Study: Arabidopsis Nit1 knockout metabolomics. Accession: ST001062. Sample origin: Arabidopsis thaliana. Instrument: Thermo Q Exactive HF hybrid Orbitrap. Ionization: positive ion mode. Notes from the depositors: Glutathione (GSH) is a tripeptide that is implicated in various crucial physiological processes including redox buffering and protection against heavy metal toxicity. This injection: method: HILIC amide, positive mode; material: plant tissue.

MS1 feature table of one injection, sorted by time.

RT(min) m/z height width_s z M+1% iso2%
0.05 61.0399 1.4e6 4 - - -
0.06 88.0758 3.1e6 1 - - -
0.06 144.9823 2.3e6 1 - - -
0.09 88.0758 3.3e6 5 - - -
0.12 146.0636 1.8e6 4 - - -
0.12 92.0370 1.3e6 2 1 7 -
0.14 163.1330 2.3e6 6 - - -
0.15 144.9823 2.5e6 9 - - -
0.15 61.0399 1.4e6 3 - - -
0.15 74.0965 7.8e5 7 - - -
0.16 146.0635 1.7e6 8 - - -
0.17 118.0652 1.8e6 8 - - -
0.19 118.0652 1.8e6 1 - - -
0.20 88.0758 3.2e6 4 - - -
0.20 163.1330 2.3e6 2 - - -
0.22 61.0400 1.3e6 1 - - -
0.22 92.0370 9.7e5 4 - - -
0.23 118.0652 1.8e6 3 - - -
0.23 163.1330 2.2e6 2 - - -
0.28 163.1330 2.2e6 3 - - -
0.28 118.0652 1.8e6 3 - - -
0.29 88.0758 3.3e6 3 - - -
0.29 118.0652 1.8e6 10 - - -
0.32 146.0636 1.5e6 4 1 8 -
0.34 163.1330 2.3e6 19 - - -
0.34 88.0758 3.2e6 3 - - -
0.36 61.0399 1.4e6 4 - - -
0.36 146.0635 1.6e6 3 - - -
0.38 88.0758 3.3e6 3 - - -
0.38 61.0399 1.3e6 1 - - -
0.41 92.0370 1.3e6 4 - - -
0.42 88.0758 3.2e6 1 - - -
0.42 61.0399 1.4e6 3 1 1 -
0.43 146.0635 1.6e6 2 - - -
0.45 146.0636 1.6e6 6 - - -
0.45 210.1103 8.9e5 50 - - -
0.49 61.0399 1.5e6 4 - - -
0.49 118.0652 2.0e6 2 - - -
0.50 170.1177 3.5e6 49 - - -
0.50 92.0370 9.4e5 2 1 6 -
0.52 118.0652 1.8e6 1 - - -
0.55 118.0652 1.8e6 2 - - -
0.57 144.9823 2.6e6 27 - - -
0.59 158.0272 4.6e6 11 - - -
0.59 61.0399 1.5e6 6 1 1 -
0.60 88.0758 3.3e6 11 - - -
0.60 146.0636 1.5e6 4 - - -
0.61 61.0400 1.1e6 2 - - -
0.62 88.0758 3.2e6 2 - - -
0.64 146.0635 1.6e6 9 - - -
0.66 88.0758 3.0e6 1 - - -
0.66 118.0652 1.9e6 7 - - -
0.68 163.1330 2.3e6 6 - - -
0.70 118.0652 1.8e6 2 - - -
0.70 61.0399 1.4e6 2 - - -
0.72 118.0653 1.9e6 2 - - -
0.73 92.0370 1.2e6 4 - - -
0.77 158.0272 4.0e6 4 - - -
0.78 118.0653 1.8e6 2 - - -
0.78 88.0758 3.3e6 19 - - -
0.80 158.0272 4.2e6 4 - - -
0.84 146.0636 1.5e6 6 - - -
0.84 92.0370 9.8e5 1 1 6 -
0.84 118.0652 1.8e6 4 - - -
0.84 61.0399 1.4e6 12 - - -
0.87 680.4812 5.6e6 2 1 47 11
0.87 610.1848 1.5e6 2 1 52 35
0.87 146.0635 1.4e6 2 - - -
0.87 708.5125 1.1e6 2 1 46 -
0.88 608.5255 1.4e6 2 1 42 -
0.88 518.3693 1.1e6 2 1 34 -
0.88 610.5412 9.2e5 2 1 37 -
0.89 391.2847 1.4e6 2 1 26 -
0.90 376.3061 3.0e6 2 1 22 -
0.90 359.2796 2.0e6 2 1 18 -
0.90 403.2332 2.0e6 2 1 23 -
0.90 149.0235 1.6e6 1 1 10 -
0.90 554.1764 7.8e5 2 1 47 -
0.91 279.1594 4.2e6 2 1 17 -
0.91 347.2433 3.7e6 2 1 18 -
0.91 607.2923 1.1e6 2 1 39 -
0.91 231.1594 1.0e6 2 - - -
0.92 267.1723 1.6e6 2 - - -
0.93 292.1758 1.2e6 2 - - -
0.94 160.0759 5.4e6 2 1 11 -
0.94 306.3006 2.0e6 2 1 17 -
0.94 146.0636 1.5e6 5 - - -
0.94 289.2741 1.4e6 2 - - -
0.94 236.1131 1.3e6 2 - - -
0.94 92.0370 1.3e6 3 1 6 -
0.94 340.2487 1.2e6 2 1 21 -
0.95 338.3422 3.9e6 2 1 23 -
0.95 235.1478 2.4e6 2 1 14 7
0.95 277.1285 1.3e6 2 - - -
0.95 292.2849 9.1e5 2 - - -
0.95 275.2585 8.6e5 2 - - -
0.95 871.5739 8.5e5 2 1 66 -
0.95 254.2117 8.2e5 2 - - -
0.95 230.1754 7.7e5 2 - - -
0.95 187.1266 5.6e6 2 - - -
0.95 208.1699 2.4e6 2 1 10 -
0.95 209.1539 1.9e6 2 1 12 -
0.95 209.1777 1.0e6 2 - - -
0.95 431.3848 9.8e5 2 - - -
0.95 408.3089 9.0e5 2 1 24 -
0.95 191.1432 8.2e5 2 - - -
0.95 424.2828 7.6e5 2 - - -
0.96 247.2271 6.5e6 2 1 15 -
0.96 264.2537 4.6e6 2 1 14 -
0.96 354.3372 4.4e6 2 1 21 -
0.96 144.9823 2.7e6 19 - - -
0.96 158.1541 2.1e6 2 - - -
0.96 202.1440 1.6e6 2 1 10 -
0.96 192.1386 1.5e6 2 1 12 -
0.96 336.3265 9.9e5 2 1 25 -
0.96 185.1175 9.2e5 2 - - -
0.97 223.0539 2.8e6 2 1 12 -
0.97 176.0708 2.4e6 2 - - -
0.97 239.1281 1.7e6 2 - - -
0.97 308.2799 1.2e6 2 - - -
0.97 163.0755 1.2e6 2 - - -
0.97 167.1069 1.1e6 3 - - -
0.97 323.1428 8.9e5 2 - - -
0.97 153.0912 7.6e5 4 - - -
0.98 217.1073 5.6e6 2 1 10 -
0.98 234.1339 2.7e6 2 - - -
0.98 332.2799 2.0e6 2 1 17 -
0.98 130.0653 1.6e6 2 - - -
0.98 183.0780 1.7e6 3 1 8 -
0.98 179.0640 1.2e6 2 - - -
0.98 169.0861 9.3e5 2 - - -
0.99 88.0758 3.0e6 6 - - -
0.99 235.1543 2.8e6 2 1 12 -
0.99 101.0599 1.5e6 3 - - -
0.99 252.1808 1.2e6 2 - - -
1.00 337.1986 1.3e6 2 - - -
1.00 221.1386 1.3e6 3 1 13 14
1.00 422.3745 1.3e6 2 1 26 -
1.00 225.1487 1.1e6 2 1 16 -
1.00 238.1652 8.9e5 3 - - -
1.01 305.0958 1.7e6 2 - - -
1.01 201.0660 1.6e6 2 - - -
1.01 130.1592 1.6e6 9 - - -
1.01 554.5147 1.0e6 2 - - -
1.02 224.1858 3.0e6 3 1 9 -
1.02 291.0800 2.0e6 2 - - -
1.02 257.2226 1.9e6 2 - - -
1.02 258.1338 1.7e6 2 - - -
1.02 225.9782 1.6e6 2 - - -
1.02 109.1013 1.6e6 2 - - -
1.02 149.0599 1.4e6 2 - - -
1.02 131.1068 1.4e6 2 - - -
1.02 116.0530 1.1e6 2 - - -
1.02 211.0969 1.0e6 2 - - -
1.02 73.0649 1.0e6 3 - - -
1.02 256.2274 9.5e5 2 - - -
1.02 180.1596 6.4e6 2 1 7 -
1.02 263.0818 4.3e6 2 1 16 -
1.02 201.0483 1.7e6 2 - - -
1.02 247.1543 1.5e6 2 - - -
1.02 225.1964 1.4e6 2 1 14 -
1.02 264.1809 1.2e6 2 - - -
1.02 248.1140 1.1e6 2 - - -
1.02 244.1910 1.1e6 2 - - -
1.02 249.1701 1.0e6 2 - - -
1.02 184.1334 1.0e6 3 - - -
1.03 272.0544 1.3e6 2 - - -
1.03 250.1784 1.0e6 2 - - -
1.03 432.2384 9.9e5 2 1 25 -
1.04 467.1894 5.5e6 2 - - -
1.04 279.1562 3.8e6 2 1 14 9
1.04 170.1000 1.9e6 2 - - -
1.04 89.0598 1.8e6 3 - - -
1.04 256.0803 1.8e6 2 - - -
1.05 239.1280 3.6e6 2 1 13 -
1.05 160.0759 3.0e6 2 1 11 -
1.05 273.1236 2.3e6 2 1 19 -
1.05 256.1545 2.2e6 2 - - -
1.05 404.2405 2.0e6 2 - - -
1.05 279.0938 1.5e6 2 1 20 43
1.05 146.0602 1.1e6 2 - - -
1.05 172.1467 9.5e5 2 - - -
1.05 390.2246 8.7e5 1 - - -
1.05 259.1080 6.3e6 2 1 15 -
1.05 102.1279 3.8e6 5 - - -
1.05 107.0704 3.5e6 4 1 6 -
1.05 191.1279 2.1e6 2 - - -
1.05 265.1406 1.8e6 2 - - -
1.05 92.0370 1.3e6 5 - - -
1.05 208.1545 1.1e6 2 - - -
1.05 156.0843 9.5e5 2 - - -
1.05 384.2962 9.2e5 2 1 12 -
1.05 242.0648 8.2e5 2 - - -
1.05 87.0806 7.7e5 2 - - -
1.06 183.1018 1.7e6 2 - - -
1.06 243.9956 1.3e6 2 - - -
1.06 216.1420 1.1e6 2 - - -
1.06 218.1391 9.7e5 2 - - -
1.06 176.0708 8.6e5 2 - - -
1.07 200.1648 4.7e6 2 1 12 -
